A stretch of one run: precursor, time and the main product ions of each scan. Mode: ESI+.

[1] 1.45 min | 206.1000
Peak	mz	Abundance
1	83.0800	0.02
2	115.0551	0.04
3	116.0467	0.02
4	118.0661	0.12
5	119.0531	0.02
6	132.0793	0.05
7	133.0853	0.02
8	143.0695	0.02
9	144.0819	0.08
10	145.0884	0.02
11	146.0600	0.34
12	147.0654	0.02
13	159.0898	0.04
14	160.9859	0.02
15	168.9716	0.02
16	170.0595	0.03
17	188.0710	1.00
18	189.0769	0.08

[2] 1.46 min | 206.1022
Peak	mz	Abundance
1	97.9870	0.02
2	112.9711	0.02
3	115.0566	0.02
4	116.0647	0.02
5	118.0639	0.10
6	119.0691	0.03
7	142.0790	0.02
8	143.0754	0.04
9	144.0814	0.10
10	146.0598	0.41
11	147.0648	0.03
12	148.0769	0.02
13	149.1413	0.02
14	159.0943	0.08
15	170.0674	0.04
16	188.0235	0.02
17	188.0705	1.00
18	189.0742	0.11

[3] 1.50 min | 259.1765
Peak	mz	Abundance
1	86.0985	0.07
2	132.1004	0.16
3	142.0476	0.06
4	144.0653	0.08
5	158.0912	0.20
6	159.0783	0.06
7	170.1150	0.08
8	175.1171	0.13
9	198.9354	0.11
10	200.1343	0.06
11	205.9942	0.06
12	215.1419	0.08
13	235.0393	0.06
14	236.9499	0.07
15	242.1617	0.07
16	244.1272	0.06
17	247.9187	0.11
18	259.1740	1.00

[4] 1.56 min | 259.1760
Peak	mz	Abundance
1	84.0436	0.07
2	86.0964	0.07
3	107.0871	0.09
4	112.0924	0.07
5	115.0882	0.05
6	116.0714	0.18
7	121.0637	0.06
8	130.0979	0.06
9	158.0103	0.08
10	175.1181	0.09
11	200.1295	0.11
12	212.0393	0.05
13	216.0056	0.10
14	224.0862	0.07
15	231.0349	0.05
16	236.9470	0.05
17	242.1484	0.18
18	259.1773	1.00

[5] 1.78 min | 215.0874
Peak	mz	Abundance
1	102.0241	0.15
2	139.0535	0.07
3	144.1012	0.08
4	151.1458	0.08
5	155.1189	0.05
6	168.0789	0.07
7	191.0972	0.10
8	193.0844	0.05
9	197.1556	0.06
10	211.0146	0.05
11	215.0896	1.00

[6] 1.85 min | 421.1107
Peak	mz	Abundance
1	84.0448	0.10
2	87.0445	0.10
3	155.1035	0.09
4	176.9368	0.08
5	230.0816	0.09
6	239.0917	0.11
7	243.1142	0.07
8	247.0277	0.08
9	260.1598	0.07
10	326.1383	0.07
11	333.1600	0.08
12	334.8858	0.06
13	335.1724	0.10
14	339.1972	0.09
15	376.9148	0.05
16	379.1006	0.06
17	383.1231	0.08
18	421.1115	1.00

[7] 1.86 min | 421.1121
Peak	mz	Abundance
1	170.1139	0.07
2	186.9710	0.10
3	211.1460	0.06
4	240.1032	0.13
5	242.9540	0.08
6	283.1515	0.07
7	300.1615	0.08
8	345.7159	0.07
9	347.1013	0.09
10	355.2096	0.07
11	357.2061	0.07
12	361.9958	0.07
13	398.2250	0.07
14	402.1027	0.07
15	403.1553	0.07
16	408.1272	0.08
17	419.2138	0.08
18	421.1124	1.00

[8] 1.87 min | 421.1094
Peak	mz	Abundance
1	114.9177	0.10
2	151.0323	0.08
3	163.1465	0.11
4	221.0824	0.08
5	229.9223	0.08
6	238.0735	0.10
7	245.9382	0.07
8	248.9987	0.10
9	258.0623	0.12
10	276.2147	0.06
11	288.1217	0.09
12	302.8389	0.07
13	311.8274	0.09
14	324.0008	0.08
15	337.1819	0.10
16	355.1944	0.09
17	358.1111	0.08
18	421.1140	1.00

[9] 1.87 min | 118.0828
Peak	mz	Abundance
1	115.0513	0.04
2	118.0861	1.00

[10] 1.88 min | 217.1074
Peak	mz	Abundance
1	109.0982	0.03
2	140.9909	0.04
3	145.1126	0.05
4	154.1235	0.11
5	155.1289	0.05
6	158.0469	0.05
7	172.0275	0.03
8	172.1353	0.23
9	193.1277	0.11
10	213.9411	0.04
11	213.9651	0.04
12	217.1039	1.00

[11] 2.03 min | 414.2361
Peak	mz	Abundance
1	88.0494	0.08
2	114.0553	0.10
3	124.0141	0.08
4	126.0644	0.08
5	132.0668	0.14
6	157.1019	0.13
7	172.9534	0.08
8	176.0914	0.08
9	177.1116	0.08
10	185.0294	0.12
11	185.0784	0.08
12	185.1325	0.08
13	231.1300	0.10
14	326.0719	0.10
15	345.0835	0.10
16	369.0682	0.08
17	370.9783	0.09
18	414.2359	1.00

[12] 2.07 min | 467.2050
Peak	mz	Abundance
1	140.0679	0.08
2	145.0856	0.08
3	163.1076	0.11
4	171.1336	0.09
5	175.0976	0.11
6	189.1168	0.10
7	197.0959	0.12
8	233.0460	0.09
9	239.0884	0.09
10	275.8795	0.09
11	305.1598	0.18
12	306.0475	0.09
13	307.1133	0.13
14	344.2163	0.12
15	406.9528	0.09
16	465.1378	0.32
17	465.2010	0.22
18	467.2081	1.00

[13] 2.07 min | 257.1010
Peak	mz	Abundance
1	115.0756	0.17
2	117.0953	0.24
3	123.0814	0.22
4	127.0075	0.18
5	130.0757	0.23
6	139.0953	0.15
7	160.0766	0.12
8	177.1168	0.28
9	193.0335	0.19
10	193.7882	0.22
11	211.1163	0.22
12	212.1618	0.15
13	230.9935	0.16
14	257.1015	1.00

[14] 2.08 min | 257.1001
Peak	mz	Abundance
1	127.0393	0.08
2	139.0866	0.17
3	142.1245	0.08
4	164.0519	0.10
5	165.1063	0.08
6	167.0792	0.06
7	179.1947	0.05
8	211.1087	0.15
9	213.1144	0.07
10	219.1158	0.05
11	219.2117	0.06
12	222.1187	0.13
13	235.0461	0.07
14	239.1489	0.14
15	250.9360	0.07
16	257.0990	1.00

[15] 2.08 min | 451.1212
Peak	mz	Abundance
1	133.0848	0.09
2	183.0615	0.08
3	195.0690	0.11
4	223.0750	0.10
5	245.0402	0.08
6	277.0849	0.10
7	289.1581	0.09
8	290.0432	0.08
9	297.9952	0.09
10	302.9322	0.10
11	303.1750	0.10
12	331.1757	0.18
13	332.1750	0.10
14	344.1197	0.10
15	371.3386	0.11
16	375.9359	0.09
17	381.0050	0.10
18	451.1273	1.00

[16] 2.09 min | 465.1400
Peak	mz	Abundance
1	107.0723	0.12
2	163.0254	0.11
3	172.1111	0.13
4	182.0414	0.10
5	195.0622	0.11
6	254.1618	0.10
7	260.0450	0.14
8	283.1781	0.22
9	303.1460	0.12
10	305.1166	0.13
11	305.1497	0.11
12	315.1268	0.10
13	320.0415	0.11
14	337.1480	0.13
15	381.1054	0.12
16	406.1800	0.11
17	462.2594	0.15
18	465.1375	1.00

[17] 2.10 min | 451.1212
Peak	mz	Abundance
1	198.0808	0.04
2	207.0568	0.04
3	208.8063	0.05
4	247.1223	0.04
5	257.1042	0.04
6	260.1505	0.05
7	265.1076	0.04
8	265.1362	0.05
9	300.1689	0.04
10	302.0748	0.04
11	310.1015	0.04
12	331.1462	0.04
13	331.1737	0.05
14	397.0998	0.04
15	431.0336	0.05
16	435.1774	0.04
17	449.1545	0.06
18	451.1219	1.00

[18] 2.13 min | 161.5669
Peak	mz	Abundance
1	92.0212	0.12
2	100.9930	0.15
3	113.0356	0.13
4	115.0527	0.14
5	117.0413	0.23
6	119.0040	0.17
7	122.0406	0.11
8	124.9942	0.14
9	126.0244	0.11
10	126.0433	0.69
11	135.0473	0.15
12	136.0525	0.24
13	139.0518	0.98
14	143.0026	0.11
15	143.0404	0.11
16	145.0097	0.19
17	146.0286	0.20
18	148.0558	1.00

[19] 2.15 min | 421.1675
Peak	mz	Abundance
1	124.0644	0.06
2	168.1155	0.06
3	173.0825	0.08
4	209.1190	0.06
5	215.0541	0.06
6	226.9867	0.06
7	227.0508	0.06
8	237.9583	0.07
9	242.1352	0.07
10	292.0708	0.07
11	292.9099	0.06
12	335.0826	0.08
13	358.1939	0.08
14	361.1469	0.08
15	363.0918	0.08
16	374.2081	0.07
17	390.2666	0.06
18	421.1679	1.00

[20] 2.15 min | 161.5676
Peak	mz	Abundance
1	84.0459	0.09
2	100.9894	0.26
3	116.9705	0.13
4	117.0398	0.14
5	126.0437	0.45
6	135.0496	0.42
7	139.0531	1.00
8	140.0551	0.11
9	141.0490	0.12
10	144.9909	0.12
11	145.0215	0.23
12	148.0592	0.76
13	149.0547	0.20
14	150.0552	0.11
15	154.1410	0.10

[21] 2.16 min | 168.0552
Peak	mz	Abundance
1	81.0683	0.03
2	82.0187	0.03
3	84.9587	0.09
4	120.0246	0.03
5	126.0440	0.20
6	134.0424	0.05
7	135.0535	0.04
8	139.0526	0.14
9	146.0425	0.03
10	148.0576	0.07
11	149.0241	0.03
12	151.0996	0.04
13	153.9942	0.03
14	155.0334	0.03
15	155.0486	0.02
16	162.0062	0.03
17	162.9714	0.03
18	168.0544	1.00

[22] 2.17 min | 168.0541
Peak	mz	Abundance
1	84.9579	0.08
2	86.9765	0.04
3	100.0265	0.05
4	105.0472	0.10
5	126.0419	0.08
6	133.0858	0.05
7	136.0528	0.06
8	137.0167	0.06
9	139.0215	0.05
10	139.0515	0.08
11	143.9909	0.06
12	145.0642	0.12
13	146.1606	0.07
14	148.0581	0.10
15	149.0375	0.06
16	151.0887	0.04
17	155.0491	0.05
18	168.0562	1.00

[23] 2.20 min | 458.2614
Peak	mz	Abundance
1	86.0600	0.07
2	95.0497	0.05
3	114.0566	0.07
4	126.0210	0.04
5	145.0858	0.04
6	177.1122	0.04
7	229.0368	0.11
8	240.0408	0.05
9	240.1437	0.04
10	249.1671	0.06
11	323.2064	0.04
12	326.1632	0.04
13	331.1767	0.06
14	343.1067	0.10
15	349.1932	0.04
16	412.1425	0.07
17	412.2566	0.06
18	458.2586	1.00

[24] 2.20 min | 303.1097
Peak	mz	Abundance
1	101.0051	0.24
2	114.0458	0.21
3	130.0637	0.20
4	132.1017	0.28
5	168.0804	0.21
6	189.0477	0.36
7	196.1230	0.32
8	198.7770	0.22
9	203.1844	0.22
10	205.1906	0.23
11	207.0524	1.00
12	225.0643	0.36
13	252.9618	0.24
14	257.1071	0.38
15	275.1255	0.21
16	284.1798	0.51
17	293.1358	0.49
18	303.1077	0.46

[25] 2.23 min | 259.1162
Peak	mz	Abundance
1	93.0378	0.05
2	143.0413	0.08
3	145.1270	0.04
4	147.1129	0.04
5	149.0952	0.07
6	150.1384	0.06
7	172.0964	0.07
8	201.0636	0.10
9	207.0496	0.06
10	213.1076	0.05
11	223.2064	0.04
12	232.0706	0.06
13	235.0532	0.08
14	236.0529	0.05
15	240.1554	0.04
16	240.2301	0.05
17	253.0555	0.33
18	259.1151	1.00

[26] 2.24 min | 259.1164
Peak	mz	Abundance
1	81.1173	0.12
2	84.0796	0.10
3	84.9575	0.08
4	98.0584	0.06
5	101.0038	0.08
6	103.0754	0.06
7	130.0623	0.05
8	140.9848	0.08
9	143.0361	0.06
10	181.0657	0.06
11	207.0542	0.07
12	210.0850	0.05
13	216.1519	0.07
14	230.1626	0.10
15	235.0459	0.15
16	253.0649	0.06
17	257.0523	0.05
18	259.1190	1.00

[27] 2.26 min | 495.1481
Peak	mz	Abundance
1	105.0715	0.05
2	143.9740	0.05
3	149.1378	0.05
4	181.0801	0.05
5	197.1056	0.06
6	203.1285	0.06
7	215.0920	0.05
8	216.9421	0.05
9	226.9075	0.05
10	243.1226	0.06
11	265.1747	0.06
12	268.0320	0.05
13	335.1563	0.06
14	373.1554	0.06
15	375.1929	0.07
16	493.1376	0.17
17	493.2718	0.10
18	495.1497	1.00

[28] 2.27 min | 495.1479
Peak	mz	Abundance
1	113.0636	0.04
2	129.0936	0.04
3	149.0741	0.03
4	197.0932	0.03
5	235.0535	0.03
6	246.0565	0.05
7	256.1668	0.03
8	257.0898	0.03
9	279.1469	0.03
10	281.1210	0.03
11	281.1901	0.03
12	304.9853	0.03
13	357.1867	0.03
14	375.2032	0.11
15	462.1599	0.03
16	493.1769	0.06
17	493.2238	0.05
18	495.1501	1.00

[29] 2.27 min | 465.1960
Peak	mz	Abundance
1	89.0660	0.08
2	90.0631	0.07
3	133.0896	0.11
4	173.0735	0.07
5	177.0865	0.07
6	208.1401	0.07
7	211.0646	0.09
8	214.1158	0.07
9	219.1212	0.07
10	269.0474	0.07
11	345.9459	0.08
12	371.2180	0.14
13	388.2583	0.23
14	402.2130	0.12
15	403.2032	0.08
16	447.1886	0.10
17	452.0876	0.07
18	465.1937	1.00

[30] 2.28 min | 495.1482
Peak	mz	Abundance
1	123.1001	0.03
2	135.0921	0.03
3	178.9708	0.03
4	225.0455	0.02
5	266.0805	0.03
6	294.1105	0.03
7	321.1996	0.03
8	324.2264	0.03
9	358.1560	0.02
10	375.2016	0.15
11	393.2175	0.03
12	417.2038	0.02
13	445.1381	0.03
14	477.2283	0.03
15	479.0941	0.03
16	493.1679	0.07
17	493.2268	0.07
18	495.1487	1.00

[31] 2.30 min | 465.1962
Peak	mz	Abundance
1	176.9121	0.11
2	203.0424	0.09
3	240.1348	0.11
4	251.0826	0.12
5	297.0829	0.14
6	303.2321	0.12
7	338.2067	0.10
8	347.0069	0.13
9	371.2325	0.21
10	400.0513	0.10
11	402.2043	0.26
12	405.2591	0.12
13	406.1761	0.12
14	417.1830	0.14
15	444.2339	0.12
16	444.6855	0.11
17	449.2245	0.12
18	465.2023	1.00

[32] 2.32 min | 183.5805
Peak	mz	Abundance
1	113.0353	0.04
2	113.9682	0.05
3	117.9776	0.05
4	119.0023	0.05
5	126.0448	0.41
6	139.0526	0.43
7	141.9596	0.07
8	141.9861	0.08
9	145.0169	0.06
10	146.0934	0.05
11	148.0574	0.45
12	149.0621	0.05
13	159.9685	0.18
14	161.0655	1.00
15	163.0291	0.25
16	164.0359	0.06
17	165.9676	0.05
18	181.0343	0.07

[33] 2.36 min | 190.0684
Peak	mz	Abundance
1	100.9934	0.04
2	104.0631	0.04
3	121.9943	0.06
4	126.0465	0.13
5	134.0318	0.04
6	139.0530	0.19
7	145.0166	0.04
8	147.0378	0.04
9	148.0563	0.04
10	149.0242	0.04
11	149.0860	0.04
12	155.1024	0.03
13	161.0649	0.39
14	163.0243	0.03
15	167.9807	0.07
16	168.0502	0.04
17	190.0682	1.00

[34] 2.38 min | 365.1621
Peak	mz	Abundance
1	305.1581	0.13
2	306.1632	0.01
3	363.1632	1.00
4	365.1664	0.07

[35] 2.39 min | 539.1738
Peak	mz	Abundance
1	113.0579	0.07
2	165.0572	0.06
3	199.1628	0.08
4	214.1447	0.06
5	229.0745	0.07
6	310.9776	0.06
7	315.0105	0.06
8	419.2185	0.25
9	427.0717	0.06
10	437.2283	0.11
11	439.2407	0.12
12	445.1913	0.06
13	491.5132	0.06
14	498.1812	0.07
15	520.0009	0.06
16	521.2358	0.09
17	537.1794	0.10
18	539.1767	1.00

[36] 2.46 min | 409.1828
Peak	mz	Abundance
1	154.9333	0.01
2	185.1323	0.01
3	205.0917	0.01
4	225.0556	0.01
5	231.0853	0.01
6	241.0810	0.01
7	244.9685	0.01
8	272.1022	0.02
9	349.0661	0.02
10	350.1962	0.02
11	362.1619	0.01
12	363.2824	0.01
13	385.0005	0.02
14	394.1240	0.02
15	402.8724	0.02
16	407.1224	0.02
17	407.1893	0.12
18	409.1829	1.00

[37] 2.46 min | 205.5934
Peak	mz	Abundance
1	89.0587	0.05
2	119.0046	0.06
3	126.0464	0.16
4	139.0523	0.23
5	145.0178	0.19
6	160.0553	0.04
7	160.9282	0.04
8	161.0259	0.04
9	161.0653	0.52
10	163.0289	0.33
11	174.0733	0.05
12	181.0400	0.14
13	183.0784	1.00
14	189.0460	0.15
15	189.0941	0.04
16	189.2285	0.07
17	189.9997	0.04
18	193.9880	0.04

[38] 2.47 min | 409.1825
Peak	mz	Abundance
1	205.0917	0.01
2	349.1463	0.01
3	349.1830	0.09
4	350.1878	0.02
5	407.1223	0.01
6	407.1885	1.00
7	409.1860	0.52

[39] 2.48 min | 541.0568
Peak	mz	Abundance
1	92.0481	0.01
2	108.0446	0.04
3	116.0262	0.01
4	153.0311	0.01
5	156.0117	0.59
6	157.0073	0.02
7	158.0064	0.01
8	177.9770	0.01
9	271.0327	1.00
10	272.0332	0.13
11	273.0286	0.10
12	389.2321	0.01
13	404.9238	0.01
14	523.2556	0.04
15	525.2509	0.01

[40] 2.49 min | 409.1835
Peak	mz	Abundance
1	349.1831	0.13
2	350.1882	0.01
3	407.1892	1.00
4	409.1868	0.11

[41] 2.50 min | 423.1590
Peak	mz	Abundance
1	156.0113	0.05
2	175.0752	0.04
3	195.0372	0.04
4	233.0666	0.06
5	252.0950	0.05
6	261.1789	0.04
7	271.0226	0.05
8	277.2096	0.04
9	284.0073	0.05
10	301.1188	0.06
11	305.1546	0.04
12	319.1327	0.04
13	321.1292	0.07
14	363.1621	0.12
15	389.0917	0.04
16	415.0329	0.04
17	421.1700	0.60
18	423.1596	1.00

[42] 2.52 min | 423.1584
Peak	mz	Abundance
1	81.0670	0.04
2	143.0852	0.03
3	207.0549	0.07
4	208.0535	0.03
5	271.0390	0.03
6	277.0976	0.05
7	324.1682	0.04
8	332.1313	0.04
9	333.3189	0.03
10	363.1652	0.23
11	364.1567	0.04
12	370.1541	0.03
13	380.1506	0.04
14	387.4640	0.03
15	409.7442	0.04
16	421.0910	0.05
17	421.1682	1.00
18	423.1576	0.79

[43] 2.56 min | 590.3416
Peak	mz	Abundance
1	89.0604	0.16
2	130.0903	0.09
3	132.0626	0.16
4	155.0666	0.15
5	197.1034	0.10
6	205.0780	0.09
7	396.1096	0.10
8	423.1000	0.11
9	463.2552	0.16
10	478.0895	0.10
11	505.7111	0.10
12	526.3163	0.21
13	538.2833	0.09
14	543.2182	0.15
15	556.2243	0.11
16	572.1884	0.10
17	576.2131	0.10
18	590.3360	1.00

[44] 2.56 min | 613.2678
Peak	mz	Abundance
1	89.0605	0.14
2	155.0666	0.10
3	233.0680	0.10
4	243.0174	0.10
5	248.0445	0.10
6	311.0749	0.10
7	349.2222	0.12
8	361.1535	0.09
9	418.1753	0.13
10	501.0791	0.10
11	521.6107	0.11
12	523.2675	0.10
13	551.2339	0.14
14	574.7544	0.12
15	611.1889	0.11
16	611.2506	1.00
17	611.3013	0.21
18	613.2664	0.83

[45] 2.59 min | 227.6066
Peak	mz	Abundance
1	125.0345	0.04
2	126.0433	0.12
3	139.0517	0.14
4	141.9358	0.03
5	145.0170	0.09
6	148.0571	0.06
7	161.0656	0.52
8	163.0284	0.27
9	174.0706	0.05
10	181.0384	0.05
11	182.0475	0.04
12	183.0467	0.04
13	183.0784	0.56
14	189.0426	0.10
15	205.0923	1.00
16	207.0544	0.44
17	207.0836	0.03
18	225.0739	0.03

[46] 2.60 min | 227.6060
Peak	mz	Abundance
1	121.0997	0.05
2	124.0283	0.05
3	126.0429	0.10
4	139.0538	0.16
5	145.0179	0.19
6	161.0656	0.53
7	163.0298	0.32
8	167.1237	0.05
9	175.0822	0.06
10	175.1026	0.05
11	181.0340	0.06
12	182.0718	0.05
13	183.0795	0.53
14	189.0432	0.10
15	196.0910	0.11
16	205.0912	1.00
17	206.9977	0.05
18	207.0535	0.36

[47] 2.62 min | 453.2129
Peak	mz	Abundance
1	393.2106	0.10
2	394.2187	0.01
3	451.2155	1.00
4	453.2130	0.11

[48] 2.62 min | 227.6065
Peak	mz	Abundance
1	121.1041	0.06
2	139.0526	0.17
3	145.0170	0.12
4	148.0578	0.06
5	161.0626	0.33
6	161.9668	0.07
7	174.0700	0.06
8	175.0409	0.06
9	181.0436	0.13
10	183.0783	0.31
11	189.0453	0.07
12	192.1099	0.09
13	196.0844	0.06
14	205.0425	0.08
15	205.0934	1.00
16	207.0549	0.32
17	211.0676	0.07
18	217.0784	0.08

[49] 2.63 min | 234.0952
Peak	mz	Abundance
1	99.0840	0.10
2	111.0121	0.09
3	120.0820	0.16
4	121.1032	0.09
5	131.0727	0.09
6	132.0440	0.10
7	139.0514	0.11
8	145.0148	0.10
9	161.0663	0.30
10	163.0274	0.23
11	183.0806	0.23
12	196.0863	0.08
13	205.0201	0.15
14	205.0923	0.19
15	207.0536	0.25
16	211.1435	0.11
17	219.0260	0.09
18	234.0948	1.00

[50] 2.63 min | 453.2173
Peak	mz	Abundance
1	393.2109	0.13
2	394.2143	0.03
3	451.2148	1.00
4	453.2158	0.07

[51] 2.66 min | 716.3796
Peak	mz	Abundance
1	89.0608	0.20
2	133.0858	0.39
3	134.0926	0.12
4	197.1230	0.16
5	217.1071	0.11
6	303.1148	0.14
7	329.1330	0.24
8	347.1773	0.12
9	406.1299	0.12
10	418.9135	0.11
11	547.3282	0.13
12	606.1608	0.13
13	607.2959	0.13
14	699.3572	1.00
15	700.3519	0.38
16	701.3835	0.12
17	713.2747	0.11
18	714.3190	0.13

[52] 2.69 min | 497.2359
Peak	mz	Abundance
1	89.0561	0.01
2	161.0637	0.01
3	163.0716	0.01
4	205.9726	0.01
5	215.0503	0.01
6	247.0258	0.01
7	257.1047	0.01
8	264.0287	0.01
9	279.1296	0.01
10	299.0266	0.01
11	373.1362	0.01
12	387.0851	0.01
13	388.1136	0.01
14	394.4808	0.01
15	485.0390	0.01
16	495.2371	0.09
17	495.3000	0.01
18	497.2376	1.00

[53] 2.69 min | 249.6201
Peak	mz	Abundance
1	145.0169	0.17
2	148.0600	0.05
3	161.0649	0.17
4	163.0281	0.28
5	174.0739	0.09
6	181.0389	0.11
7	183.0787	0.27
8	189.0443	0.22
9	190.0471	0.05
10	196.0860	0.11
11	205.0907	0.42
12	207.0542	0.55
13	213.1423	0.05
14	218.1012	0.09
15	225.0765	0.05
16	227.1051	1.00
17	233.0702	0.21
18	234.0729	0.06

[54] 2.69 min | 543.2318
Peak	mz	Abundance
1	157.0993	0.04
2	163.0294	0.05
3	189.0450	0.09
4	207.0548	0.08
5	208.0599	0.06
6	225.0646	0.04
7	233.0698	0.17
8	249.1262	0.05
9	251.0794	0.13
10	277.0971	0.13
11	321.1208	0.05
12	365.0940	0.04
13	409.1850	0.04
14	453.2021	0.11
15	497.2286	1.00
16	498.2312	0.25
17	499.2228	0.05
18	541.2772	0.07

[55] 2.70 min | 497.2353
Peak	mz	Abundance
1	141.8898	0.01
2	175.9890	0.01
3	201.1020	0.01
4	231.0880	0.01
5	243.1096	0.01
6	268.0841	0.01
7	269.0534	0.01
8	298.0407	0.01
9	305.1310	0.01
10	357.0861	0.01
11	436.9662	0.01
12	437.2371	0.06
13	438.2350	0.02
14	467.1728	0.01
15	487.1799	0.01
16	495.1834	0.02
17	495.2420	0.64
18	497.2368	1.00

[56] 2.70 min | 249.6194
Peak	mz	Abundance
1	89.0594	0.07
2	100.9920	0.06
3	139.0535	0.13
4	145.0179	0.21
5	161.0659	0.40
6	163.0279	0.38
7	174.0743	0.09
8	181.0380	0.15
9	183.0784	0.43
10	189.0457	0.30
11	196.0884	0.11
12	205.0921	0.35
13	207.0549	0.67
14	218.1012	0.06
15	225.0678	0.09
16	227.1043	1.00
17	228.1079	0.05
18	233.0701	0.21

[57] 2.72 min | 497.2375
Peak	mz	Abundance
1	437.2351	0.15
2	438.2390	0.03
3	495.2413	1.00
4	497.2378	0.15

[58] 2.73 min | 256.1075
Peak	mz	Abundance
1	126.0410	0.08
2	127.1011	0.10
3	137.0394	0.11
4	139.0534	0.17
5	155.0453	0.16
6	159.0824	0.16
7	160.0485	0.08
8	168.0492	0.08
9	174.0748	0.17
10	183.0775	0.35
11	185.0729	0.08
12	196.0875	0.23
13	205.0152	0.11
14	205.0918	0.18
15	210.0292	0.10
16	225.0640	0.14
17	227.1051	0.20
18	256.1086	1.00

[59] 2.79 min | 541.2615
Peak	mz	Abundance
1	89.0559	0.01
2	153.0770	0.01
3	156.0176	0.01
4	223.0762	0.01
5	231.1096	0.01
6	260.0952	0.01
7	262.1457	0.01
8	310.9388	0.01
9	335.1246	0.01
10	454.2133	0.01
11	454.2974	0.01
12	497.2368	0.02
13	500.0340	0.01
14	520.0904	0.01
15	531.6179	0.01
16	538.2128	0.01
17	539.2659	0.20
18	541.2619	1.00

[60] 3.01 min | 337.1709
Peak	mz	Abundance
1	89.0597	0.25
2	133.0858	0.18
3	144.0771	0.12
4	166.0902	0.10
5	177.1126	0.07
6	188.1046	0.07
7	207.0544	0.06
8	210.1186	0.04
9	221.1402	0.04
10	233.0704	0.06
11	240.1121	0.04
12	251.0836	0.05
13	277.0963	0.06
14	315.1589	0.09
15	318.1994	0.05
16	329.1869	0.08
17	329.6897	0.04
18	337.1715	1.00

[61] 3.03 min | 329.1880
Peak	mz	Abundance
1	80.0555	0.07
2	89.0586	1.00
3	107.0690	0.06
4	133.0858	0.65
5	134.0937	0.13
6	144.0786	0.28
7	166.0881	0.34
8	177.1146	0.08
9	188.1024	0.20
10	191.0746	0.08
11	219.1236	0.05
12	221.0623	0.07
13	221.1333	0.11
14	222.1434	0.06
15	227.0917	0.06
16	251.1813	0.05
17	291.1978	0.07
18	306.1560	0.08

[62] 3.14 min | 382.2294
Peak	mz	Abundance
1	89.0598	1.00
2	133.0857	0.68
3	134.0905	0.07
4	144.0784	0.30
5	166.0906	0.49
6	177.1131	0.33
7	188.1039	0.37
8	207.0549	0.05
9	210.1172	0.23
10	221.1364	0.19
11	232.1307	0.22
12	233.0690	0.05
13	254.1397	0.08
14	283.1790	0.05
15	362.7256	0.12
16	363.2288	0.06
17	373.2143	0.50
18	373.7126	0.18

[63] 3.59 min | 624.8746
Peak	mz	Abundance
1	89.0595	0.17
2	133.0868	0.19
3	177.1134	0.10
4	221.1394	0.04
5	245.9366	0.04
6	331.9538	0.04
7	477.9888	0.03
8	540.0051	0.09
9	612.8820	0.09
10	613.3833	0.10
11	613.8845	0.04
12	615.3619	0.07
13	615.8633	0.05
14	621.3938	0.13
15	621.8966	0.12
16	622.0292	1.00
17	622.3998	0.05
18	623.0325	0.20

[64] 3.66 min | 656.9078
Peak	mz	Abundance
1	89.0596	0.89
2	102.0667	0.11
3	117.0892	0.07
4	131.0693	0.11
5	133.0856	1.00
6	134.0900	0.11
7	155.1007	0.11
8	177.1121	0.57
9	199.1252	0.22
10	210.1172	0.11
11	221.1408	0.25
12	243.1536	0.19
13	265.1683	0.20
14	295.6958	0.09
15	296.1920	0.08
16	327.2029	0.07
17	353.2145	0.07
18	656.9082	0.37

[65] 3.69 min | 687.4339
Peak	mz	Abundance
1	89.0592	0.42
2	124.0803	0.05
3	131.0719	0.04
4	133.0857	0.58
5	159.1013	0.04
6	177.1111	0.20
7	221.1399	0.10
8	265.1682	0.05
9	309.1885	0.04
10	339.7211	0.04
11	678.9217	0.45
12	679.4263	0.44
13	679.9235	0.12
14	680.4268	0.05
15	681.4044	0.15
16	681.9001	0.09
17	685.9207	0.04
18	687.4348	1.00

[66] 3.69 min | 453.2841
Peak	mz	Abundance
1	80.0551	0.21
2	89.0599	1.00
3	102.0684	0.23
4	124.0819	0.08
5	133.0867	0.73
6	134.0907	0.10
7	142.0921	0.05
8	146.0946	0.13
9	155.1008	0.34
10	166.0884	0.07
11	168.1095	0.12
12	177.1129	0.45
13	178.1175	0.13
14	199.1260	0.11
15	215.1304	0.09
16	221.1396	0.21
17	243.1489	0.10
18	405.2164	0.06

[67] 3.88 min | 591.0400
Peak	mz	Abundance
1	87.0426	0.13
2	89.0595	0.95
3	102.0680	0.13
4	133.0856	1.00
5	134.0909	0.10
6	144.0765	0.20
7	146.0929	0.16
8	166.0919	0.15
9	177.1132	0.63
10	199.1245	0.30
11	221.1393	0.49
12	232.1325	0.13
13	243.1549	0.17
14	254.1461	0.10
15	265.1600	0.16
16	276.1585	0.13
17	287.1735	0.11
18	296.1456	0.11

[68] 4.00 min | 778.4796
Peak	mz	Abundance
1	133.0876	0.12
2	143.1056	0.07
3	215.1271	0.65
4	216.1307	0.19
5	259.1519	0.09
6	261.9967	0.06
7	274.1863	0.06
8	303.1788	0.13
9	304.1914	0.07
10	372.1319	0.06
11	391.2260	0.07
12	435.2593	0.05
13	523.3076	0.06
14	619.2513	0.06
15	743.4766	0.07
16	761.4662	0.10
17	776.4189	0.08
18	778.4839	1.00

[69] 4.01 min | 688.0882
Peak	mz	Abundance
1	89.0607	0.66
2	102.0682	0.27
3	113.0636	0.14
4	117.0710	0.16
5	124.0824	0.39
6	133.0850	0.66
7	177.1118	1.00
8	215.1294	0.18
9	243.1558	0.13
10	254.1422	0.19
11	287.6884	0.15
12	353.2119	0.15
13	364.2209	0.14
14	393.9319	0.15
15	587.9431	0.13
16	680.4054	0.16
17	684.7720	0.15
18	686.1122	0.31

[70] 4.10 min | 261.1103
Peak	mz	Abundance
1	81.0670	0.05
2	109.0683	0.05
3	123.1167	0.09
4	125.0911	0.05
5	156.1764	0.05
6	171.0603	0.05
7	185.1172	0.14
8	191.1812	0.05
9	207.0768	0.07
10	209.0740	0.05
11	222.1077	0.08
12	233.2004	0.07
13	253.0947	0.06
14	261.1114	1.00

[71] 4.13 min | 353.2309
Peak	mz	Abundance
1	84.0828	0.07
2	107.0869	0.06
3	139.1109	0.06
4	160.1219	0.06
5	161.1375	0.06
6	163.0607	0.06
7	183.0364	0.06
8	199.0404	0.06
9	201.0455	0.06
10	205.1006	0.07
11	212.2050	0.06
12	243.0197	0.07
13	264.9348	0.06
14	293.1386	0.09
15	307.1341	0.06
16	351.1856	0.07
17	351.2084	0.11
18	353.2316	1.00

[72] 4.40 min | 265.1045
Peak	mz	Abundance
1	115.1093	0.09
2	125.0959	0.09
3	143.0619	0.07
4	179.0844	0.09
5	191.0889	0.09
6	200.9658	0.11
7	230.0049	0.09
8	245.1135	0.06
9	249.2076	0.10
10	255.0909	0.08
11	257.8221	0.14
12	265.1022	1.00

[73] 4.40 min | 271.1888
Peak	mz	Abundance
1	90.0087	0.08
2	130.9813	0.09
3	151.1158	0.10
4	152.1202	0.09
5	167.0354	0.06
6	171.1367	0.07
7	175.1102	0.09
8	189.1373	0.05
9	193.1641	0.06
10	210.1180	0.05
11	211.0808	0.16
12	211.1702	0.10
13	215.1234	0.07
14	254.2450	0.09
15	269.0804	0.10
16	271.1892	1.00

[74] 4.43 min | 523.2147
Peak	mz	Abundance
1	89.0605	0.14
2	120.0804	0.12
3	133.0863	0.17
4	138.1026	0.12
5	145.1009	0.13
6	149.0652	0.11
7	177.1152	0.16
8	202.1235	0.15
9	205.1216	0.13
10	283.1275	0.13
11	385.1341	0.12
12	385.1829	0.20
13	450.2816	0.13
14	463.1946	0.17
15	497.1601	0.16
16	506.3290	0.13
17	520.3026	0.17
18	523.2170	1.00

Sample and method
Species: Homo sapiens
Mass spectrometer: maXis impact HD
Extract: 90% ethanol-water
Material: stool (fecal swab)
Method: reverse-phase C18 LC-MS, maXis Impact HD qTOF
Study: American Gut Phase 1 - Metabolomics
